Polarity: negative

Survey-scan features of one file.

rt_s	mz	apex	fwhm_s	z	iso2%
192	146.938	1.1e1	4	-	-
192	429.985	3.6e1	3	-	-
192	153.019	2.1e1	3	-	-
193	115.042	9.0e0	3	-	-
193	217.015	7.1e0	4	-	-
194	565.029	1.0e1	4	-	-
196	475.150	3.1e1	3	-	-
196	429.135	1.7e1	4	-	-
197	611.151	1.4e1	6	-	-
198	1092.321	9.2e0	3	-	-
198	117.931	8.9e0	4	-	-
198	767.154	2.3e1	2	-	-
198	132.866	6.1e0	7	-	-
200	173.872	9.8e0	4	-	-
202	562.077	3.6e1	3	-	-
202	534.075	3.2e1	2	-	-
203	478.084	3.3e1	6	-	-
203	116.929	3.2e1	31	-	-
203	448.832	2.2e1	3	-	-
204	1934.277	3.3e1	2	-	-
204	1936.251	3.0e1	3	-	-
204	598.949	2.1e1	5	-	-
204	461.038	3.6e1	6	-	-
204	1049.007	3.3e1	3	-	-
204	641.070	3.3e1	3	-	-
204	448.401	3.0e1	4	-	-
204	703.071	2.9e1	4	-	-
204	511.041	2.3e1	2	-	-
204	115.919	9.4e0	4	-	-
206	152.897	3.2e1	7	-	-
206	311.917	1.7e1	4	-	-
206	541.981	3.0e1	3	-	-
207	531.046	2.8e1	3	-	-
208	183.015	1.8e1	7	-	-
208	102.948	1.3e1	4	-	-
209	452.044	2.6e1	3	-	-
209	785.148	1.2e1	3	-	-
209	162.981	8.9e0	4	-	-
209	551.180	2.9e1	5	-	-
210	277.070	2.2e1	3	-	-
210	784.150	2.5e1	8	-	-
210	161.045	1.7e1	3	-	-
211	162.888	7.1e0	4	-	-
211	1216.408	7.1e0	5	-	-
212	636.152	3.0e1	3	-	-
212	523.076	2.2e1	2	-	-
212	179.056	8.1e0	4	-	-
212	145.935	8.1e0	4	-	-
212	118.992	7.1e0	5	-	-
212	138.056	1.5e1	2	-	-
213	530.044	2.3e1	4	-	-
213	531.045	1.4e1	2	-	-
213	408.132	1.6e1	5	-	-
213	160.898	6.1e0	5	-	-
214	494.090	2.0e1	7	-	-
214	757.193	1.5e1	5	-	-
214	469.790	4.1e0	5	-	-
216	162.991	1.1e1	3	-	-
216	173.874	7.1e0	9	-	-
216	443.124	1.9e1	2	-	-
216	337.111	1.6e1	3	-	-
216	275.157	1.5e1	2	-	-
216	135.050	8.1e0	6	-	-
218	315.026	3.0e1	4	-	-
219	493.116	1.5e1	3	-	-
219	1537.027	7.1e0	3	-	-
219	145.936	6.1e0	7	-	-
219	909.284	5.1e0	3	-	-
219	102.950	2.3e1	20	-	-
219	115.917	7.1e0	5	-	-
220	162.982	9.1e0	8	-	-
221	146.937	1.4e1	4	-	-
221	100.933	5.8e0	7	-	-
221	531.048	2.2e1	4	-	-
221	178.980	1.1e1	5	-	-
221	485.988	3.0e0	4	-	-
222	509.094	3.5e1	3	-	-
222	248.071	1.6e1	5	-	-
222	826.148	4.1e0	4	-	-
222	510.102	2.5e1	3	-	-
223	115.921	8.4e0	6	-	-
223	270.872	5.1e0	5	-	-
223	229.015	5.1e0	4	-	-
224	224.062	1.4e1	5	-	-
225	448.064	2.5e1	5	-	-
225	829.294	7.1e0	4	-	-
225	263.862	6.1e0	5	-	-
226	101.937	5.2e0	3	-	-
226	161.044	2.4e1	4	-	-
226	745.078	5.1e0	4	-	-
227	206.973	1.0e1	4	-	-
227	205.053	1.5e1	2	-	-
228	371.106	1.1e1	4	-	-
228	451.054	2.2e1	4	-	-
229	484.037	3.6e1	2	-	-
229	1033.246	1.0e1	3	-	-
230	520.006	2.3e1	5	-	-
230	877.160	2.3e1	3	-	-
230	974.092	1.6e1	3	-	-
230	868.173	1.3e1	3	-	-
